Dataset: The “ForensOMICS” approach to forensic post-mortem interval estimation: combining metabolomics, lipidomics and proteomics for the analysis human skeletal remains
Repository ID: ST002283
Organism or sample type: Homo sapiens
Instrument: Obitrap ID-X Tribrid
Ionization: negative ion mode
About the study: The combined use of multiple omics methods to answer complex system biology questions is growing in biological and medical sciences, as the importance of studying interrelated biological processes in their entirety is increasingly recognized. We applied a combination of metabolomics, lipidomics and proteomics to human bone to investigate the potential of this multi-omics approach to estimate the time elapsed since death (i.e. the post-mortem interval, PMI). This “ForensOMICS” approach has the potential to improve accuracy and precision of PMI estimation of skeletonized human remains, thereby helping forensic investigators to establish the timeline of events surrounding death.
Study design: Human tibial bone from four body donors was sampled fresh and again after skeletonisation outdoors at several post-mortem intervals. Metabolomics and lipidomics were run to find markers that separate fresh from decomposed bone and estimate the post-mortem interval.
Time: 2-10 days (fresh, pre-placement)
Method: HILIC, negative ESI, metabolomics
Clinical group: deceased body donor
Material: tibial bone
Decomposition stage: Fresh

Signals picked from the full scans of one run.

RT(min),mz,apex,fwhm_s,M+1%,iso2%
7.14,807.426,4.0e4,11,64,-
7.14,624.501,3.9e4,7,-,-
7.14,568.836,3.7e4,9,-,-
7.14,707.542,3.7e4,6,-,-
7.14,598.391,3.7e4,3,-,-
7.14,724.809,3.4e4,8,-,-
7.14,792.794,3.3e4,11,-,-
7.14,419.281,3.2e4,6,-,-
7.14,512.876,3.2e4,12,-,-
7.14,438.872,3.1e4,14,-,-
7.14,376.902,3.0e4,20,-,-
7.14,474.156,2.8e4,8,-,-
7.15,626.533,1.0e5,4,47,-
7.15,682.508,9.1e4,5,-,-
7.15,746.575,8.8e4,5,-,-
7.15,531.348,8.1e4,4,-,-
7.15,753.545,7.0e4,18,-,-
7.15,683.504,6.8e4,5,51,-
7.15,520.848,6.4e4,6,-,-
7.15,452.860,5.8e4,7,-,-
7.15,644.379,5.7e4,18,-,-
7.15,396.889,5.4e4,10,-,-
7.15,919.705,5.4e4,6,85,47
7.15,656.822,4.8e4,8,-,-
7.15,718.363,4.5e4,12,-,-
7.15,477.155,4.5e4,6,-,-
7.15,790.403,4.4e4,7,51,-
7.15,865.585,3.9e4,5,57,-
7.15,961.693,3.9e4,7,60,-
7.15,612.388,3.8e4,13,-,-
7.15,812.577,3.8e4,5,-,-
7.15,523.235,3.7e4,6,-,-
7.15,505.348,3.7e4,5,-,-
7.15,611.380,3.5e4,8,-,-
7.15,359.260,3.3e4,15,-,-
7.15,672.795,3.2e4,9,-,-
7.15,700.443,3.1e4,9,-,-
7.15,955.647,3.0e4,4,-,-
7.15,791.598,2.9e4,10,-,-
7.15,991.739,2.8e4,9,-,-
7.16,688.389,1.5e5,10,56,22
7.16,442.892,9.7e4,32,-,-
7.16,632.498,7.3e4,6,-,-
7.16,536.197,6.8e4,9,41,-
7.16,840.563,5.5e4,9,64,-
7.16,736.548,5.1e4,5,-,-
7.16,616.504,5.0e4,5,-,-
7.16,375.255,4.7e4,6,-,-
7.16,447.216,4.7e4,6,-,-
7.16,409.242,4.4e4,6,-,-
7.16,730.545,4.2e4,6,75,-
7.16,708.824,3.8e4,15,-,-
7.16,695.499,3.7e4,5,-,-
7.16,536.279,3.6e4,8,-,-
7.16,662.838,3.5e4,9,-,-
7.16,643.525,3.5e4,5,-,-
7.16,477.341,3.5e4,20,-,-
7.16,714.841,3.5e4,12,-,-
7.16,625.447,3.4e4,9,-,-
7.16,858.574,3.4e4,5,-,-
7.16,844.631,3.3e4,9,-,-
7.16,535.284,3.3e4,7,-,-
7.16,831.631,3.2e4,12,-,-
7.16,734.561,3.1e4,13,-,-
7.16,745.481,3.0e4,13,-,-
7.16,468.895,2.9e4,8,-,-
7.17,617.508,8.0e4,6,52,-
7.17,578.866,7.7e4,21,-,-
7.17,411.268,7.5e4,8,-,-
7.17,588.835,7.3e4,9,-,-
7.17,723.514,5.7e4,5,-,-
7.17,878.599,5.6e4,6,75,-
7.17,588.474,5.2e4,5,54,-
7.17,586.324,4.1e4,9,41,-
7.17,444.889,4.0e4,18,-,-
7.17,471.279,3.4e4,6,-,-
7.17,598.852,2.9e4,18,-,-
7.17,786.839,2.8e4,16,-,-
7.18,590.489,1.1e5,4,36,28
7.18,510.879,9.1e4,31,-,-
7.18,527.287,8.7e4,9,-,-
7.18,561.301,7.3e4,9,37,-
7.18,572.849,6.1e4,26,-,-
7.18,786.561,5.5e4,6,-,-
7.18,822.610,5.2e4,8,-,-
7.18,646.853,4.8e4,25,-,-
7.18,472.238,4.3e4,8,-,-
7.18,797.590,3.9e4,8,-,-
7.18,624.865,3.6e4,13,-,-
7.18,796.594,3.6e4,9,-,-
7.18,675.387,8.7e4,55,46,-
7.18,397.087,4.9e4,8,-,-
7.18,571.334,4.1e4,9,-,-
7.18,637.321,3.8e4,17,51,-
7.18,727.531,2.9e4,10,-,-
7.19,722.511,1.1e5,5,-,-
7.19,712.835,4.0e4,13,-,-
7.19,845.641,3.3e4,12,-,-
7.20,730.327,7.3e4,14,-,-
7.20,733.559,5.5e4,8,-,-
7.20,838.593,4.6e4,5,-,-
7.20,500.850,3.1e4,14,-,-
7.20,580.863,2.8e4,13,-,-
7.21,772.374,1.2e5,14,75,28
7.24,748.525,4.9e4,7,62,-
7.25,888.620,8.4e4,5,59,-
7.25,466.300,6.3e4,20,35,-
7.25,680.475,3.4e4,5,-,-
7.25,831.560,3.3e4,4,-,-
7.25,522.487,3.3e4,5,-,-
7.25,604.411,2.9e4,5,-,-
7.26,607.503,9.7e4,6,41,-
7.26,649.371,7.6e4,12,-,-
7.26,469.127,3.2e4,8,-,-
7.26,634.469,3.1e4,4,-,-
7.26,603.385,2.8e4,8,-,-
7.27,525.369,7.2e4,7,39,31
7.27,552.388,3.7e4,7,35,-
7.27,886.459,3.1e4,15,-,-
7.28,602.413,3.1e4,5,-,-
7.28,581.470,3.0e4,5,-,-
7.30,666.490,1.3e5,5,45,-
7.30,552.497,9.1e4,5,44,-
7.30,637.513,6.1e4,5,45,-
7.30,862.604,4.5e4,5,49,-
7.30,937.607,3.3e4,4,72,-
7.31,845.414,4.1e4,14,61,-
7.31,755.350,3.9e4,14,-,-
7.32,560.347,1.0e5,32,-,-
7.32,517.297,7.5e4,14,-,-
7.32,605.334,6.8e4,14,-,-
7.32,727.387,5.4e4,37,-,-
7.32,831.579,4.8e4,4,43,-
7.32,877.550,4.2e4,11,-,-
7.33,919.597,3.8e4,15,-,-
7.33,719.543,3.7e4,5,-,-
7.33,556.492,2.8e4,5,-,-
7.34,963.621,1.1e5,8,57,-
7.34,421.278,4.0e4,30,-,-
7.36,934.643,1.1e5,5,52,25
7.36,565.444,6.1e4,5,39,-
7.36,844.413,5.4e4,15,-,-
7.36,561.486,4.9e4,6,48,-
7.36,484.328,4.7e4,28,-,-
7.36,611.498,4.0e4,6,50,-
7.37,582.508,8.7e4,9,-,-
7.37,584.479,7.5e4,5,-,-
7.37,987.708,3.9e4,11,67,-
7.37,731.329,3.6e4,14,-,-
7.37,840.469,3.1e4,30,-,-
7.37,518.300,2.8e4,13,-,-
7.38,439.281,8.1e4,30,35,-
7.38,759.575,4.0e4,9,62,-
7.38,673.391,3.6e4,32,-,-
7.38,708.485,3.0e4,6,73,-
7.39,908.512,3.1e4,6,-,-
7.39,836.515,2.8e4,5,-,-
7.40,982.517,5.1e4,5,57,-
7.40,768.528,4.9e4,4,-,-
7.40,583.511,3.2e4,9,-,-
7.41,914.531,8.5e4,6,61,-
7.43,895.546,3.9e4,5,54,-
7.44,1048.545,7.5e4,5,-,-
7.44,917.524,3.5e4,7,83,-
7.45,1041.525,9.6e4,6,65,26
7.45,1109.512,5.4e4,7,63,-
7.45,860.568,5.4e4,5,44,-
7.46,833.553,1.4e5,6,54,44
7.46,901.539,1.0e5,6,61,41
7.46,827.558,1.0e5,5,55,21
7.46,735.575,7.4e4,5,57,-
7.46,792.584,7.1e4,5,44,-
7.46,783.574,5.1e4,34,-,-
7.46,769.527,4.9e4,4,-,-
7.46,488.321,4.7e4,23,40,-
7.46,781.737,4.2e4,5,-,-
7.46,747.571,4.2e4,9,43,-
7.47,872.559,1.4e5,5,47,15
7.47,1047.542,1.3e5,6,-,-
7.47,973.537,1.3e5,6,50,-
7.47,1115.529,7.8e4,6,47,-
7.47,1037.513,5.3e4,6,44,43
7.47,1177.499,4.8e4,6,68,-
7.48,854.587,8.5e4,5,54,16
7.48,969.525,6.4e4,6,46,61
7.48,1183.516,4.4e4,6,58,-
7.48,940.546,4.1e4,8,60,-
7.48,494.150,3.5e4,47,-,-
7.49,377.242,3.6e4,17,-,-
7.49,1105.500,3.5e4,6,61,48
7.52,536.390,3.4e4,7,-,-
7.52,763.456,3.0e4,28,-,-
7.53,687.541,5.7e4,4,-,-
7.53,762.454,3.9e4,20,-,-
7.54,441.279,3.4e4,28,40,-
7.55,895.612,8.9e4,6,49,-
7.55,709.557,5.0e4,5,67,-
7.55,963.599,3.3e4,5,-,-
7.55,1005.570,3.3e4,7,55,-
7.56,707.544,1.2e5,5,48,-
